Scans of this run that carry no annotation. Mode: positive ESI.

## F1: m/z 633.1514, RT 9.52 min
m/z|intensidad
223.065|3
224.063|2
225.056|2
266.997|2
281.052|2
283.050|2
287.008|3
301.061|2
355.075|2
356.065|2
357.070|7
358.069|2
359.028|2
372.102|2
373.095|3
633.151|100

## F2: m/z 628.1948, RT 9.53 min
m/z|intensidad
73.047|6
149.048|6
207.030|11
223.064|60
224.063|17
225.043|12
266.998|25
281.048|27
285.008|31
287.004|6
299.063|24
300.058|5
301.058|6
341.013|5
355.070|100
356.075|31
357.067|26
359.032|18
361.026|7
371.099|24
373.096|11
429.087|8
430.083|5
625.039|9

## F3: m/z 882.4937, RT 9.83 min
m/z|intensidad
184.073|7
188.090|7
206.104|5
220.033|5
239.235|7
268.006|6
281.986|5
283.019|17
283.999|4
286.984|4
289.983|4
305.980|100
306.983|18
504.364|5
577.518|87
578.523|40
579.526|8
599.506|13
796.563|7
879.505|11
879.743|12
880.503|8
880.599|5
880.742|8
882.491|31

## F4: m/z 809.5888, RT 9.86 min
m/z|intensidad
146.982|100
184.072|21
467.258|7
504.340|7
526.329|7
599.504|6
600.493|6
601.502|5
603.533|24
604.535|14
622.485|15
623.496|18
624.503|6
625.516|58
626.521|20
746.482|10
747.495|10
748.483|6
749.510|54
750.520|16
751.522|10
805.538|4
806.563|23
807.562|5
809.590|34

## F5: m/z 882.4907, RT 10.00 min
m/z|intensidad
188.088|7
268.002|8
281.983|7
283.018|31
283.999|13
286.990|29
305.981|100
306.981|20
504.348|9
577.519|75
578.524|31
579.533|6
599.497|9
601.520|5
603.534|10
796.551|8
879.500|25
879.739|14
880.496|21
882.491|55

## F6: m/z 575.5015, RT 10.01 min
m/z|intensidad
81.066|5
83.085|4
573.497|100
575.503|24

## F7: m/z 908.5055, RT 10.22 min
m/z|intensidad
289.987|4
303.984|5
305.980|100
306.982|17
307.981|7
603.535|45
604.537|22
605.534|7
904.477|7
905.483|10
905.628|4
905.763|5
906.507|11
906.599|5
908.505|50

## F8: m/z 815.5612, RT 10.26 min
m/z|intensidad
184.073|5
242.015|1
505.337|2
737.502|1
813.606|1
815.562|100

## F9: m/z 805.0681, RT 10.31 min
m/z|intensidad
117.090|9
146.981|100
157.106|6
175.133|9
184.071|16
313.194|7
389.247|8
447.298|15
448.295|9
505.332|11
563.377|16
564.378|8
599.503|10
603.535|20
604.549|5
621.425|20
621.485|24
622.493|12
625.518|32
626.516|21
661.613|7
677.443|5
679.438|5
679.466|6
737.497|10
745.483|25
746.476|11
749.508|40
750.513|11
795.534|6
796.544|5

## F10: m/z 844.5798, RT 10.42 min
m/z|intensidad
184.074|7
660.605|3
844.581|100

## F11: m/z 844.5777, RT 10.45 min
m/z|intensidad
184.072|2
186.123|2
659.594|2
844.581|100

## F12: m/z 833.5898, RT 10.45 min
m/z|intensidad
95.086|5
99.082|4
109.099|3
117.090|9
157.121|7
175.136|7
215.144|3
233.175|4
263.238|7
313.276|4
331.215|4
389.250|11
447.296|14
448.290|3
505.336|9
563.377|11
575.501|100
576.504|51
577.516|8
621.413|8
679.457|13
689.646|5
690.665|5
738.500|3

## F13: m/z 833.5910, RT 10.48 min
m/z|intensidad
87.044|3
99.081|4
117.092|5
175.131|6
186.124|5
233.178|5
263.232|3
284.818|5
291.210|3
313.203|6
313.276|6
331.210|7
389.250|17
447.291|17
448.292|5
505.333|17
506.337|5
563.380|13
564.388|4
575.504|100
576.508|37
577.517|7
619.396|4
621.419|12
622.426|4
677.451|4
679.462|8
680.458|4
689.637|5
737.504|10
738.513|4
795.542|5
796.542|4

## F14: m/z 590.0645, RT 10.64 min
m/z|intensidad
310.310|9
587.548|17
588.550|10
590.067|100

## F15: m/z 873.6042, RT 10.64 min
m/z|intensidad
873.602|100
874.103|98

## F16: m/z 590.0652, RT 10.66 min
m/z|intensidad
310.311|5
587.549|15
588.553|7
590.062|100

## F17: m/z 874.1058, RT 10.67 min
m/z|intensidad
175.135|1
244.169|1
331.216|1
679.466|2
874.103|100

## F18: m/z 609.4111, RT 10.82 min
m/z|intensidad
585.840|5
609.413|100

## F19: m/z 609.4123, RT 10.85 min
m/z|intensidad
447.294|2
467.304|2
609.413|100

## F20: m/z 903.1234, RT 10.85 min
m/z|intensidad
157.100|3
305.978|4
847.800|2
903.124|100

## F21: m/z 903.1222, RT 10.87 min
m/z|intensidad
305.979|3
603.532|1
621.414|1
899.722|2
900.712|1
901.610|2
903.125|100

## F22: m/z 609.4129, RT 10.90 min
m/z|intensidad
310.312|1
327.338|1
438.291|1
563.374|1
606.424|1
609.413|100

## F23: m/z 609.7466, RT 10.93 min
m/z|intensidad
313.203|1
609.747|100

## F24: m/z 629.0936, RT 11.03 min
m/z|intensidad
626.917|3
629.092|100

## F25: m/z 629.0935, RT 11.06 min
m/z|intensidad
447.295|1
467.319|1
629.094|100

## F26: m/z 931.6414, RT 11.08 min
m/z|intensidad
930.633|3
931.643|100
931.992|3

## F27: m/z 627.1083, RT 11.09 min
m/z|intensidad
447.286|15
505.331|23
542.010|19
623.034|19
624.034|100
625.036|17

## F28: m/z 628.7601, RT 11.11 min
m/z|intensidad
371.238|1
409.262|1
467.308|1
505.340|1
563.371|1
621.419|1
628.759|100

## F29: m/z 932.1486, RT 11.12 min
m/z|intensidad
930.628|2
932.146|100

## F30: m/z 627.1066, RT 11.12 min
m/z|intensidad
351.231|11
409.261|12
438.793|14
563.371|19
621.413|19
624.036|100
625.043|16

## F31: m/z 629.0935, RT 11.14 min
m/z|intensidad
438.786|1
447.294|1
467.314|1
505.328|1
585.531|1
629.094|100

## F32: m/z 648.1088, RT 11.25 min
m/z|intensidad
628.763|3
645.465|3
648.107|100

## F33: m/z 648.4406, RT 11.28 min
m/z|intensidad
409.267|1
645.557|2
648.441|100

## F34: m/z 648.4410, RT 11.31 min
m/z|intensidad
447.293|1
467.311|1
621.420|1
645.539|1
648.442|100

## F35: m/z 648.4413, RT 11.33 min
m/z|intensidad
429.286|1
438.284|1
447.297|1
467.309|1
563.378|1
645.546|2
648.442|100

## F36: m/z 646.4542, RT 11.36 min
m/z|intensidad
313.202|48
322.199|45
371.233|48
380.243|70
389.251|100
409.268|67
438.289|74
447.292|45
496.323|45
505.341|86
506.337|46
563.381|68
621.415|66

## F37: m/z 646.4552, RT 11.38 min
m/z|intensidad
389.256|61
409.270|55
447.294|81
467.316|94
467.813|56
496.323|100
496.832|57
505.325|67
621.419|75

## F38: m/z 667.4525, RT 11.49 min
m/z|intensidad
648.100|5
648.447|7
667.454|100

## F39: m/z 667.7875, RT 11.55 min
m/z|intensidad
409.268|1
648.445|1
649.866|1
667.788|100

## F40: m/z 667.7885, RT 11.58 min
m/z|intensidad
90.978|1
409.266|1
467.313|1
496.332|1
505.326|1
621.415|1
651.432|1
651.769|1
667.789|100

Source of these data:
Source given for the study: food metagenome
MS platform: maXis
Method: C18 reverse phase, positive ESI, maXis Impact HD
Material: food
Extract: ethanol-water
Study: GFOP - Food - Plate1-26;28
Accession: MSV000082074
